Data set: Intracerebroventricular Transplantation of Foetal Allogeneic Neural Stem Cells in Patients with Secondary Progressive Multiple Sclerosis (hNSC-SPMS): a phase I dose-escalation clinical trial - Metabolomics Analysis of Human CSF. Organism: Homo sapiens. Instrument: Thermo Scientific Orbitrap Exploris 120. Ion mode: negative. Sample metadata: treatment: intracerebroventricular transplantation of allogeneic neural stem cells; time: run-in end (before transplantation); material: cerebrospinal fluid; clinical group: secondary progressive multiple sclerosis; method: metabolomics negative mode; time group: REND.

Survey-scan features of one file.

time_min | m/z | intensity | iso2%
0.82 | 476.900 | 8.1e4 | -
0.82 | 492.907 | 7.7e4 | -
0.82 | 840.698 | 7.4e4 | -
0.82 | 710.774 | 7.3e4 | -
0.83 | 272.958 | 6.7e5 | -
0.83 | 100.986 | 5.9e5 | -
0.83 | 338.930 | 3.9e5 | -
0.83 | 244.963 | 3.9e5 | -
0.83 | 220.945 | 3.8e5 | -
0.83 | 498.902 | 3.5e5 | -
0.83 | 286.916 | 3.0e5 | -
0.83 | 522.864 | 2.6e5 | -
0.83 | 326.909 | 2.3e5 | -
0.83 | 612.796 | 2.2e5 | -
0.83 | 392.881 | 2.0e5 | -
0.83 | 546.825 | 1.8e5 | -
0.83 | 628.828 | 1.7e5 | -
0.83 | 506.832 | 1.7e5 | -
0.83 | 474.884 | 1.6e5 | -
0.83 | 734.792 | 1.5e5 | -
0.83 | 304.940 | 1.5e5 | -
0.83 | 514.876 | 1.4e5 | -
0.83 | 718.761 | 1.3e5 | -
0.83 | 652.789 | 1.1e5 | -
0.83 | 206.929 | 1.1e5 | -
0.83 | 628.771 | 1.0e5 | -
0.83 | 416.842 | 1.0e5 | -
0.83 | 450.897 | 9.8e4 | -
0.83 | 406.917 | 7.8e4 | -
0.83 | 408.855 | 7.5e4 | -
0.83 | 394.896 | 7.4e4 | -
0.83 | 168.973 | 7.3e4 | -
0.83 | 840.756 | 7.1e4 | -
0.83 | 456.834 | 6.2e4 | -
0.83 | 310.935 | 1.1e6 | -
0.83 | 228.932 | 9.2e5 | -
0.83 | 376.907 | 6.5e5 | -
0.83 | 416.899 | 4.9e5 | -
0.83 | 334.896 | 4.1e5 | -
0.83 | 188.939 | 3.8e5 | -
0.83 | 482.871 | 3.6e5 | -
0.83 | 296.919 | 2.4e5 | -
0.83 | 294.904 | 1.8e5 | -
0.83 | 244.906 | 1.8e5 | -
0.83 | 440.860 | 1.6e5 | -
0.83 | 362.891 | 1.5e5 | -
0.83 | 432.873 | 1.4e5 | -
0.83 | 206.950 | 1.4e5 | -
0.83 | 367.882 | 1.1e5 | -
0.83 | 410.904 | 1.1e5 | -
0.83 | 538.838 | 8.8e4 | -
0.83 | 176.976 | 6.5e4 | -
0.83 | 190.955 | 6.3e5 | -
0.83 | 164.978 | 3.2e5 | -
0.83 | 400.868 | 3.1e5 | -
0.83 | 256.927 | 2.9e5 | -
0.83 | 268.924 | 2.8e5 | -
0.83 | 262.929 | 2.1e5 | -
0.83 | 144.975 | 1.2e5 | -
0.83 | 230.947 | 1.1e5 | -
0.83 | 350.870 | 1.1e5 | -
0.83 | 272.901 | 1.0e5 | -
0.83 | 368.893 | 9.5e4 | -
0.83 | 184.968 | 8.6e4 | -
0.83 | 246.898 | 8.5e4 | -
0.83 | 312.914 | 8.1e4 | -
0.83 | 180.952 | 7.1e4 | -
0.83 | 176.984 | 6.9e4 | -
0.83 | 460.868 | 6.7e4 | -
0.83 | 290.924 | 6.3e4 | -
0.84 | 162.960 | 1.1e6 | -
0.84 | 122.968 | 2.0e5 | -
0.84 | 178.934 | 1.8e5 | -
0.84 | 140.978 | 1.3e5 | -
0.84 | 344.932 | 1.1e5 | -
0.84 | 156.965 | 8.8e4 | -
0.84 | 222.937 | 3.0e5 | -
0.84 | 180.926 | 2.2e5 | -
0.84 | 328.901 | 1.3e5 | -
0.84 | 220.919 | 7.9e4 | -
0.84 | 94.925 | 7.9e4 | -
0.85 | 224.934 | 1.0e5 | -
0.85 | 191.020 | 1.8e5 | -
0.85 | 74.962 | 1.6e5 | -
0.85 | 208.921 | 8.3e4 | -
0.85 | 264.926 | 7.1e4 | -
0.87 | 148.044 | 6.3e4 | -
0.88 | 180.067 | 1.2e6 | -
0.88 | 151.026 | 3.2e5 | -
0.88 | 262.070 | 1.4e5 | -
0.88 | 202.049 | 7.6e4 | -
0.88 | 248.054 | 6.4e4 | -
0.89 | 91.022 | 1.5e5 | -
0.89 | 131.071 | 8.9e4 | -
0.89 | 135.031 | 7.3e4 | -
0.89 | 243.062 | 4.1e5 | -
0.89 | 170.080 | 2.4e5 | -
0.89 | 279.039 | 1.2e5 | -
0.89 | 252.083 | 8.6e4 | -
0.90 | 212.090 | 3.9e5 | -
0.90 | 198.075 | 1.4e5 | -
0.90 | 188.046 | 7.9e4 | -
0.90 | 96.970 | 1.3e5 | -
0.91 | 136.892 | 2.4e5 | -
0.91 | 135.895 | 1.1e5 | -
0.92 | 134.895 | 8.1e5 | -
0.92 | 91.022 | 1.4e5 | -
0.92 | 195.906 | 1.0e5 | -
0.94 | 193.963 | 6.5e4 | -
0.95 | 194.906 | 6.7e5 | -
0.96 | 96.960 | 1.7e5 | -
1.02 | 177.968 | 1.3e5 | -
1.02 | 74.025 | 1.7e5 | -
1.03 | 267.074 | 7.0e4 | -
1.06 | 91.022 | 1.0e5 | -
1.06 | 83.025 | 4.3e5 | -
1.08 | 129.056 | 3.9e5 | -
1.08 | 172.994 | 1.2e5 | -
1.08 | 91.022 | 1.0e5 | -
1.09 | 96.960 | 2.0e5 | -
1.09 | 98.025 | 1.7e5 | -
1.10 | 194.906 | 1.8e5 | -
1.10 | 92.928 | 9.9e4 | -
1.12 | 112.986 | 1.7e5 | -
1.13 | 98.025 | 1.7e5 | -
1.14 | 91.022 | 9.7e4 | -
1.15 | 194.906 | 1.6e5 | -
1.15 | 109.041 | 6.7e4 | -
1.15 | 86.025 | 1.0e5 | -
1.15 | 178.051 | 7.0e4 | -
1.17 | 126.965 | 4.8e5 | -
1.18 | 112.986 | 1.7e5 | -
1.19 | 164.072 | 7.8e5 | -
1.19 | 176.970 | 7.5e4 | -
1.19 | 91.022 | 9.6e4 | -
1.20 | 177.968 | 2.1e5 | -
1.21 | 120.032 | 1.7e5 | -
1.21 | 91.022 | 7.8e4 | -
1.21 | 117.019 | 6.2e4 | -
1.22 | 74.025 | 1.8e5 | -
1.22 | 68.014 | 1.6e5 | -
1.23 | 126.965 | 4.7e5 | -
1.23 | 134.895 | 2.1e5 | -
1.24 | 120.032 | 1.8e5 | -
1.24 | 176.981 | 6.9e4 | -
1.25 | 177.968 | 2.1e5 | -
1.26 | 98.025 | 2.0e5 | -
1.26 | 109.041 | 7.3e4 | -
1.27 | 112.986 | 1.5e5 | -
1.28 | 91.022 | 9.8e4 | -
1.28 | 117.929 | 2.9e5 | -
1.28 | 114.934 | 1.4e5 | -
1.29 | 174.955 | 1.5e5 | -
1.30 | 165.075 | 7.9e4 | -
1.31 | 126.965 | 4.7e5 | -
1.31 | 172.994 | 4.3e5 | -
1.31 | 177.968 | 2.1e5 | -
1.31 | 112.986 | 1.5e5 | -
1.31 | 115.051 | 9.4e4 | -
1.31 | 160.016 | 6.4e4 | -
1.32 | 144.999 | 1.0e5 | -
1.32 | 124.040 | 6.5e4 | -
1.33 | 312.823 | 6.2e4 | -
1.34 | 236.992 | 2.1e5 | -
1.34 | 301.027 | 1.1e5 | -
1.34 | 184.010 | 6.4e4 | -
1.35 | 74.025 | 2.0e5 | -
1.35 | 287.011 | 7.6e4 | -
1.36 | 159.015 | 3.7e5 | -
1.36 | 177.968 | 2.1e5 | -
1.36 | 112.986 | 1.6e5 | -
1.36 | 343.037 | 7.1e4 | -
1.36 | 126.965 | 4.9e5 | -
1.36 | 222.977 | 9.5e4 | -
1.36 | 91.022 | 9.1e4 | -
1.37 | 188.986 | 6.9e4 | -
1.39 | 120.032 | 1.9e5 | -
1.39 | 177.968 | 2.2e5 | -
1.40 | 172.994 | 4.4e5 | -
1.41 | 98.025 | 1.7e5 | -
1.41 | 96.960 | 1.8e5 | -
1.42 | 126.965 | 4.6e5 | -
1.46 | 91.022 | 8.0e4 | -
1.46 | 124.040 | 6.6e4 | -
1.48 | 98.025 | 1.7e5 | -
1.50 | 124.040 | 6.3e4 | -
1.50 | 91.022 | 9.3e4 | -
1.51 | 174.992 | 2.1e5 | -
1.52 | 75.009 | 2.0e5 | -
1.55 | 188.972 | 1.5e5 | -
1.57 | 75.009 | 1.6e5 | -
1.57 | 124.040 | 6.4e4 | -
1.60 | 160.977 | 8.4e4 | -
1.60 | 91.022 | 1.0e5 | -
1.61 | 74.025 | 1.7e5 | -
1.61 | 134.895 | 1.3e5 | -
1.63 | 91.022 | 8.7e4 | -
1.64 | 188.972 | 1.7e5 | -
1.65 | 98.025 | 1.8e5 | -
1.65 | 126.965 | 4.8e5 | -
1.67 | 126.905 | 1.1e5 | -
1.67 | 86.025 | 9.1e4 | -
1.67 | 75.009 | 1.8e5 | -
1.68 | 98.025 | 1.7e5 | -
1.69 | 96.960 | 1.1e5 | -
1.69 | 91.022 | 8.8e4 | -
1.72 | 74.025 | 1.9e5 | -
1.74 | 188.013 | 1.2e5 | -
1.74 | 172.994 | 5.0e5 | -
1.74 | 189.007 | 3.3e5 | -
1.74 | 283.029 | 3.1e5 | -
1.74 | 269.013 | 2.7e5 | -
1.74 | 174.955 | 1.7e5 | -
1.74 | 299.006 | 1.5e5 | -
1.74 | 487.543 | 1.1e5 | -
1.74 | 359.015 | 9.6e4 | -
1.74 | 317.977 | 9.5e4 | -
1.74 | 134.047 | 1.5e5 | -
1.74 | 254.997 | 1.2e5 | -
1.74 | 316.979 | 7.8e4 | -
1.74 | 109.041 | 7.0e4 | -
1.75 | 173.995 | 7.4e4 | -
1.75 | 158.979 | 6.5e4 | -
1.75 | 220.996 | 6.5e4 | -
1.75 | 241.083 | 1.2e5 | -
1.75 | 284.991 | 1.1e5 | -
1.75 | 270.975 | 6.3e4 | -
1.76 | 126.965 | 4.9e5 | -
1.76 | 220.960 | 2.1e5 | -
1.76 | 247.119 | 1.5e5 | -
1.76 | 106.041 | 6.6e4 | -
1.76 | 188.972 | 3.3e5 | -
1.76 | 221.958 | 3.0e5 | -
1.76 | 344.999 | 9.4e4 | -
1.76 | 211.084 | 9.0e4 | -
1.77 | 202.987 | 1.2e6 | 2
1.77 | 177.968 | 3.6e5 | -
1.77 | 151.043 | 1.9e5 | -
1.77 | 201.113 | 1.2e5 | -
1.77 | 238.969 | 9.4e4 | -
1.77 | 176.970 | 8.3e4 | -
1.77 | 212.002 | 6.2e5 | -
1.77 | 271.070 | 1.0e5 | -
1.77 | 91.022 | 1.0e5 | -
1.77 | 222.956 | 8.9e4 | -
1.77 | 303.961 | 6.7e4 | -
1.77 | 345.094 | 6.2e4 | -
1.78 | 85.030 | 2.0e5 | -
1.78 | 126.905 | 1.7e5 | -
1.78 | 126.965 | 5.0e5 | -
1.78 | 100.934 | 9.7e4 | -
1.78 | 157.087 | 4.4e5 | -
1.78 | 224.062 | 2.6e5 | -
1.78 | 261.134 | 2.5e5 | -
1.78 | 541.266 | 1.4e5 | -
1.78 | 165.837 | 1.2e5 | -
1.78 | 163.840 | 1.2e5 | -
1.78 | 180.055 | 1.0e5 | -
1.78 | 236.977 | 1.0e5 | -
1.78 | 176.950 | 7.6e4 | -
1.78 | 227.041 | 7.0e4 | -
1.78 | 247.045 | 6.5e4 | -
1.78 | 264.035 | 6.4e4 | -
1.79 | 221.121 | 2.4e5 | -
1.79 | 207.012 | 1.5e5 | -
1.79 | 171.048 | 9.4e4 | -
1.79 | 360.239 | 8.7e4 | -
1.79 | 124.040 | 7.7e4 | -
1.79 | 167.020 | 1.1e6 | -
1.79 | 178.067 | 2.6e5 | -
1.79 | 227.041 | 1.9e5 | -
1.79 | 149.010 | 1.6e5 | -
1.79 | 213.026 | 1.2e5 | -
1.79 | 168.020 | 8.9e4 | -
1.79 | 231.124 | 6.4e4 | -
1.80 | 168.989 | 9.0e5 | -
1.80 | 183.005 | 5.0e5 | -
1.80 | 212.979 | 4.2e5 | -
1.80 | 169.087 | 1.8e5 | -
1.80 | 287.150 | 1.3e5 | -
1.80 | 191.056 | 6.9e4 | -
1.80 | 151.051 | 6.3e4 | -
1.80 | 183.103 | 4.3e5 | -
1.80 | 185.075 | 3.2e5 | -
1.80 | 159.103 | 3.1e5 | -
1.80 | 215.129 | 2.6e5 | -
1.80 | 165.056 | 1.6e5 | -
1.80 | 213.113 | 1.0e5 | -
1.80 | 263.628 | 9.9e4 | -
1.80 | 255.124 | 8.6e4 | -
1.81 | 221.082 | 9.9e5 | -
1.81 | 214.145 | 5.7e5 | -
1.81 | 192.083 | 2.1e5 | -
1.81 | 257.139 | 1.2e5 | -
1.81 | 275.150 | 9.7e4 | -
1.81 | 417.213 | 2.2e5 | -
1.81 | 239.129 | 1.3e5 | -
1.81 | 199.090 | 8.8e4 | -
1.82 | 236.096 | 6.0e5 | -
1.82 | 269.140 | 1.2e5 | -
1.82 | 234.064 | 1.2e5 | -
1.82 | 225.008 | 9.6e5 | -
1.82 | 241.073 | 6.4e5 | -
1.82 | 126.965 | 5.1e5 | -
1.82 | 148.040 | 4.8e5 | -
1.82 | 301.166 | 4.7e5 | -
1.82 | 173.118 | 3.8e5 | -
1.82 | 115.076 | 3.7e5 | -
1.82 | 245.139 | 2.7e5 | -
1.82 | 278.995 | 2.5e5 | -
1.82 | 192.067 | 9.0e4 | -
1.83 | 229.145 | 8.0e5 | -
1.83 | 253.145 | 7.6e5 | -
1.83 | 497.167 | 4.9e5 | -
1.83 | 149.061 | 3.7e5 | -
1.83 | 249.078 | 3.7e5 | -
1.83 | 359.171 | 1.5e5 | -
1.83 | 289.166 | 1.2e5 | -
1.83 | 431.229 | 6.8e5 | -
1.83 | 255.088 | 5.7e5 | -
1.83 | 162.046 | 3.5e5 | -
1.83 | 180.056 | 3.1e5 | -
1.83 | 241.144 | 2.3e5 | -
1.83 | 225.113 | 2.1e5 | -
1.83 | 163.025 | 2.1e5 | -
1.83 | 225.062 | 1.4e5 | -
1.83 | 207.051 | 1.3e5 | -
1.83 | 91.022 | 1.2e5 | -
1.83 | 215.033 | 1.1e5 | -
1.83 | 235.101 | 8.9e4 | -
1.83 | 228.161 | 1.1e6 | -
1.83 | 367.158 | 9.7e5 | -
1.83 | 207.103 | 1.3e5 | -
1.83 | 303.145 | 1.2e5 | -
1.83 | 219.088 | 1.0e5 | -
1.83 | 93.001 | 9.9e4 | -
1.83 | 199.098 | 8.7e4 | -
1.83 | 197.118 | 8.2e4 | -
1.83 | 122.025 | 8.0e4 | -
1.83 | 259.119 | 7.9e4 | -
1.83 | 221.085 | 6.7e4 | -
1.84 | 230.140 | 6.0e5 | -
1.84 | 216.124 | 2.7e5 | -
1.84 | 170.119 | 2.2e5 | -
1.84 | 185.082 | 1.4e5 | -
1.84 | 157.069 | 1.4e5 | -
1.84 | 149.024 | 7.4e4 | -
1.84 | 377.076 | 7.0e4 | -
1.84 | 213.026 | 8.6e5 | -
1.84 | 285.134 | 7.2e5 | -
1.84 | 167.020 | 4.9e5 | -
1.84 | 369.174 | 3.4e5 | -
1.84 | 397.205 | 2.6e5 | -
1.84 | 228.041 | 2.0e5 | -
1.84 | 175.080 | 1.9e5 | -
1.84 | 96.960 | 1.5e5 | -
1.84 | 209.082 | 1.2e5 | -
1.84 | 223.101 | 1.1e5 | -
1.84 | 237.044 | 9.7e4 | -
1.84 | 321.068 | 9.6e4 | -
1.84 | 94.981 | 7.8e4 | -
1.84 | 167.071 | 7.2e4 | -
1.84 | 257.103 | 6.9e4 | -
1.84 | 197.082 | 6.2e4 | -
1.85 | 253.108 | 2.1e5 | -
1.85 | 91.022 | 1.2e5 | -
1.85 | 177.095 | 8.7e4 | -
1.85 | 307.053 | 7.4e4 | -
1.85 | 287.114 | 6.7e4 | -
1.85 | 222.070 | 6.5e4 | -
1.85 | 380.050 | 6.4e4 | -
1.85 | 243.160 | 1.1e6 | -
1.85 | 249.153 | 2.1e5 | -
1.85 | 377.022 | 1.8e5 | -
1.85 | 225.124 | 1.7e5 | -
1.85 | 211.061 | 1.6e5 | -
1.85 | 300.048 | 1.2e5 | -
1.85 | 163.076 | 6.4e4 | -
1.86 | 300.044 | 3.0e5 | -
1.86 | 353.032 | 2.1e5 | -
1.86 | 279.048 | 1.1e5 | -
1.86 | 211.134 | 1.0e5 | -
1.86 | 263.060 | 9.4e4 | -
1.86 | 355.029 | 8.1e4 | -
1.86 | 99.009 | 6.6e4 | -
1.86 | 300.098 | 6.8e5 | -
1.86 | 175.062 | 5.9e5 | -
1.86 | 286.087 | 5.1e5 | -
1.86 | 126.965 | 5.1e5 | -
1.86 | 194.906 | 2.3e5 | -
1.86 | 201.113 | 1.8e5 | -
1.86 | 363.060 | 1.1e5 | -
1.86 | 267.160 | 9.8e4 | -
1.86 | 355.018 | 9.7e4 | -
1.86 | 329.109 | 9.1e4 | -
1.86 | 356.016 | 8.7e4 | -
1.86 | 271.119 | 7.9e4 | -
1.87 | 185.118 | 1.0e6 | -
1.87 | 301.096 | 6.4e5 | -
1.87 | 287.080 | 5.2e5 | -
